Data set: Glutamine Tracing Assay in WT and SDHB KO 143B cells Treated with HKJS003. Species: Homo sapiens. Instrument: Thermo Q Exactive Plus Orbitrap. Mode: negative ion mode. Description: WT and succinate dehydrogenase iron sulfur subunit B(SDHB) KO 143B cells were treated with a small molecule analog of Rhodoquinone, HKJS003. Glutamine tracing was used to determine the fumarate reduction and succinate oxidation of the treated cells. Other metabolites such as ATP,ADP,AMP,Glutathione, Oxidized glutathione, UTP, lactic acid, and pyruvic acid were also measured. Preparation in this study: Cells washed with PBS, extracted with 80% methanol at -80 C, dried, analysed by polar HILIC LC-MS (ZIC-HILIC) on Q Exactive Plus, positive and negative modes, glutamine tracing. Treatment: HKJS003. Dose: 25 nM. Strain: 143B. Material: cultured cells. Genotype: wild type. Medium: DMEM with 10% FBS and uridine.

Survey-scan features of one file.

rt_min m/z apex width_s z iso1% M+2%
6.92 195.067 8.3e4 12 - - -
6.92 271.095 7.8e4 17 - - -
6.92 250.085 7.3e4 12 - - -
6.92 112.003 6.5e4 9 - - -
6.92 87.019 6.1e4 6 - - -
6.92 271.132 5.7e4 4 - - -
6.94 214.073 3.9e5 89 - - -
6.94 201.078 3.9e5 19 - - -
6.94 117.020 3.7e5 12 - - -
6.94 94.003 3.6e5 7 - - -
6.94 120.019 3.2e5 89 - - -
6.94 138.030 3.1e5 68 - - -
6.94 174.067 3.0e5 92 - - -
6.94 188.057 2.9e5 82 - - -
6.94 139.050 2.7e5 124 - - -
6.94 162.078 2.4e5 81 - - -
6.94 132.039 1.7e5 19 - - -
6.94 118.004 1.5e5 19 - - -
6.94 149.054 1.4e5 53 - - -
6.94 215.068 1.0e5 27 - - -
6.94 199.098 8.2e4 49 - - -
6.94 231.100 8.1e4 18 - - -
6.94 268.096 7.9e4 13 - - -
6.94 149.071 7.8e4 16 - - -
6.94 141.020 7.5e4 7 - - -
6.94 165.019 7.5e4 14 - - -
6.94 217.084 7.1e4 7 - - -
6.94 129.030 6.6e4 11 - - -
6.94 220.046 6.5e4 9 - - -
6.94 228.099 6.4e4 9 - - -
6.94 156.031 5.9e4 6 - - -
6.95 273.111 7.1e4 19 - - -
6.95 258.015 5.8e4 26 - - -
6.97 242.041 3.1e5 26 1 6 -
6.97 123.044 1.4e5 140 - - -
6.97 119.043 1.3e5 19 - - -
6.97 308.013 1.1e5 14 - - -
6.97 226.085 9.5e4 10 - - -
6.97 260.039 7.8e4 7 - - -
6.97 186.067 7.6e4 10 - - -
6.97 99.008 7.3e4 9 - - -
6.97 171.031 6.8e4 7 - - -
6.97 199.081 6.1e4 14 - - -
6.97 198.954 5.9e4 12 - - -
6.99 96.976 1.6e5 154 - - -
6.99 199.133 9.7e4 125 - - -
6.99 145.086 9.1e4 10 - - -
7.01 174.954 7.2e4 9 - - -
7.01 140.034 6.2e4 6 - - -
7.01 165.066 5.9e4 12 - - -
7.01 206.047 5.9e4 13 - - -
7.04 94.029 2.4e5 200 - - -
7.04 269.116 1.2e5 31 - - -
7.04 106.048 1.2e5 10 - - -
7.04 222.078 1.1e5 13 - - -
7.04 106.036 1.0e5 23 - - -
7.04 254.105 8.4e4 30 - - -
7.04 175.025 6.3e4 6 - - -
7.04 224.058 5.7e4 7 - - -
7.04 308.127 5.5e4 9 - - -
7.06 135.019 1.8e5 82 - - -
7.06 126.055 8.8e4 35 - - -
7.06 192.089 7.2e4 14 - - -
7.06 103.034 5.7e4 6 - - -
7.09 137.046 2.0e5 19 - - -
7.09 74.993 1.4e5 55 - - -
7.09 84.019 1.4e5 12 - - -
7.09 137.071 1.1e5 10 - - -
7.09 228.932 1.0e5 13 - - -
7.09 112.998 9.7e4 27 - - -
7.09 122.967 9.4e4 14 - - -
7.09 194.939 9.1e4 14 - - -
7.09 139.014 9.1e4 24 - - -
7.09 227.094 7.5e4 17 - - -
7.09 169.123 6.5e4 10 - - -
7.09 156.041 5.6e4 6 - - -
7.11 161.082 3.2e5 91 - - -
7.11 132.019 2.8e5 33 - - -
7.11 115.014 2.6e5 23 - - -
7.11 147.030 2.5e5 89 - - -
7.11 143.035 2.0e5 86 - - -
7.11 182.047 2.0e5 19 - - -
7.11 203.057 2.0e5 32 - - -
7.11 123.030 1.3e5 46 - - -
7.11 109.003 1.1e5 13 - - -
7.11 122.071 1.1e5 43 - - -
7.11 192.077 1.0e5 19 - - -
7.11 174.041 9.9e4 19 - - -
7.11 186.042 9.4e4 16 - - -
7.11 164.057 8.3e4 22 - - -
7.11 99.044 8.0e4 38 - - -
7.11 124.014 7.9e4 7 - - -
7.11 93.045 7.7e4 20 - - -
7.11 112.003 7.7e4 10 - - -
7.11 194.057 7.0e4 12 - - -
7.11 83.013 6.1e4 22 - - -
7.13 200.057 3.0e5 82 - - -
7.13 169.051 2.9e5 32 - - -
7.13 174.078 2.7e5 92 - - -
7.13 158.035 2.5e5 82 - - -
7.13 243.100 2.5e5 7 - - -
7.13 155.036 2.4e5 84 - - -
7.13 230.105 2.3e5 20 - - -
7.13 199.062 2.2e5 20 - - -
7.13 162.959 2.1e5 14 - - -
7.13 223.074 1.9e5 17 - - -
7.13 170.046 1.7e5 39 - - -
7.13 240.089 1.6e5 30 - - -
7.13 217.073 1.6e5 40 - - -
7.13 144.019 1.5e5 19 - - -
7.13 244.084 1.4e5 6 - - -
7.13 117.045 1.4e5 20 - - -
7.13 201.089 1.4e5 17 - - -
7.13 219.089 1.4e5 26 - - -
7.13 84.027 1.2e5 17 - - -
7.13 253.121 1.2e5 26 - - -
7.13 126.019 1.1e5 55 - - -
7.13 188.082 9.7e4 25 - - -
7.13 215.057 9.6e4 23 - - -
7.13 176.065 9.0e4 20 - - -
7.13 189.089 8.4e4 13 - - -
7.13 206.068 8.3e4 9 - - -
7.13 125.071 8.0e4 23 - - -
7.13 283.095 7.9e4 4 - - -
7.13 258.100 7.6e4 66 - - -
7.13 133.065 7.5e4 12 - - -
7.13 229.073 7.4e4 30 - - -
7.13 90.932 7.2e4 6 - - -
7.13 190.081 7.1e4 7 - - -
7.13 174.030 6.6e4 6 - - -
7.13 101.034 6.5e4 14 - - -
7.13 93.028 6.4e4 9 - - -
7.13 139.062 6.1e4 7 - - -
7.13 233.104 5.5e4 10 - - -
7.16 153.016 1.0e5 10 - - -
7.16 169.086 7.8e4 9 - - -
7.16 91.039 7.0e4 16 - - -
7.16 129.030 6.5e4 20 - - -
7.18 242.052 3.2e5 7 - - -
7.21 71.013 2.7e5 17 - - -
7.21 155.071 7.9e4 10 - - -
7.21 213.149 7.7e4 16 - - -
7.21 200.173 6.8e4 17 - - -
7.21 99.008 5.5e4 6 - - -
7.21 323.080 3.4e5 10 - - -
7.23 322.083 9.0e4 10 - - -
7.23 130.094 8.3e4 32 - - -
7.23 119.072 7.1e4 9 - - -
7.23 403.556 7.0e4 4 - - -
7.23 141.055 5.8e4 6 - - -
7.26 113.023 3.0e5 19 - - -
7.26 173.092 1.9e5 19 - - -
7.26 257.819 1.5e5 6 - - -
7.26 255.822 1.4e5 6 - - -
7.26 115.029 7.4e4 7 - - -
7.26 164.065 7.3e4 13 - - -
7.26 259.816 7.2e4 4 - - -
7.26 151.039 7.1e4 23 - - -
7.26 111.044 6.4e4 12 - - -
7.26 221.997 6.1e4 7 - - -
7.26 335.050 5.7e4 9 - - -
7.28 164.038 3.5e5 19 - - -
7.28 106.044 1.1e5 7 - - -
7.28 166.012 9.7e4 16 - - -
7.28 180.989 5.8e4 12 - - -
7.28 178.073 5.5e4 9 - - -
7.30 258.982 2.9e5 10 - - -
7.30 169.833 1.9e5 12 - - -
7.30 136.862 6.8e4 9 - - -
7.30 224.980 5.9e4 6 - - -
7.33 199.805 3.7e5 19 - - -
7.33 260.981 3.0e5 9 - - -
7.33 366.109 2.0e5 13 - - -
7.33 102.055 1.4e5 117 - - -
7.33 171.831 1.1e5 14 - - -
7.33 168.835 9.1e4 7 - - -
7.33 140.071 8.4e4 27 - - -
7.33 201.802 8.4e4 7 - - -
7.33 153.868 6.4e4 9 - - -
7.35 170.832 8.9e4 13 - - -
7.35 135.894 8.7e4 9 - - -
7.36 471.080 1.0e5 9 1 19 -
7.36 284.033 9.9e4 10 - - -
7.38 310.062 1.5e5 13 - - -
7.38 112.922 8.9e4 9 - - -
7.38 119.034 8.5e4 10 - - -
7.38 137.986 7.6e4 12 - - -
7.38 209.787 7.4e4 6 - - -
7.38 160.070 6.6e4 9 - - -
7.38 220.084 6.5e4 4 - - -
7.38 254.882 6.2e4 4 - - -
7.38 159.102 5.5e4 6 - - -
7.38 127.039 5.5e4 7 - - -
7.38 378.098 2.5e5 9 - - -
7.38 305.045 2.1e5 13 1 11 -
7.38 362.957 6.9e4 7 - - -
7.40 303.002 2.5e5 9 1 5 31
7.40 318.011 2.0e5 7 - - -
7.40 117.020 1.9e5 7 - - -
7.40 360.011 1.8e5 7 - - -
